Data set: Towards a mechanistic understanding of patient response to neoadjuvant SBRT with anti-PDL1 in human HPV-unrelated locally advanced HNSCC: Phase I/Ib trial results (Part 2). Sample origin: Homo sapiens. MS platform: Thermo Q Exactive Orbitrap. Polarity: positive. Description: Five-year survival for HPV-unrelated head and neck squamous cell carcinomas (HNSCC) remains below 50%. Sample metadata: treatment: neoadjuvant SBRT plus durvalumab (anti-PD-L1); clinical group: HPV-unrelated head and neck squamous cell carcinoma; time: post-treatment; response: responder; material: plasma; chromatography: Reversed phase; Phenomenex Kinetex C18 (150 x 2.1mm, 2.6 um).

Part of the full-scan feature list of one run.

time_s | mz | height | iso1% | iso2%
55 | 314.982 | 5.7e4 | - | -
55 | 310.003 | 8.6e4 | - | -
55 | 497.897 | 5.5e4 | - | -
55 | 243.986 | 1.7e5 | - | -
55 | 144.997 | 7.4e4 | - | -
55 | 196.993 | 7.1e4 | - | -
55 | 172.993 | 5.8e4 | - | -
55 | 498.896 | 5.5e4 | - | -
55 | 285.928 | 5.3e4 | - | -
55 | 142.086 | 5.0e4 | - | -
55 | 166.018 | 4.5e4 | - | -
56 | 112.520 | 1.1e5 | - | -
56 | 316.941 | 6.9e4 | - | -
56 | 265.980 | 6.1e4 | - | -
56 | 296.954 | 5.4e4 | - | -
56 | 159.113 | 4.8e4 | - | -
56 | 328.014 | 7.4e4 | - | -
56 | 166.506 | 6.2e4 | - | -
56 | 494.889 | 5.6e4 | - | -
56 | 154.997 | 3.5e4 | - | -
57 | 317.939 | 1.1e5 | - | -
57 | 282.930 | 7.7e4 | - | -
57 | 87.055 | 7.4e4 | - | -
57 | 98.060 | 6.2e4 | - | -
57 | 129.102 | 5.7e4 | - | -
57 | 100.087 | 5.6e4 | - | -
57 | 130.982 | 5.6e4 | - | -
57 | 133.097 | 5.4e4 | - | -
57 | 438.909 | 4.7e4 | - | -
57 | 619.974 | 4.6e4 | - | -
57 | 291.951 | 5.2e5 | - | -
57 | 153.998 | 4.0e5 | - | -
57 | 281.922 | 2.3e5 | - | -
57 | 196.008 | 1.3e5 | - | -
57 | 322.949 | 1.2e5 | - | -
57 | 283.919 | 7.4e4 | - | -
57 | 307.910 | 6.5e4 | - | -
57 | 435.899 | 5.1e4 | - | -
57 | 101.010 | 4.5e4 | - | -
57 | 299.933 | 4.3e4 | - | -
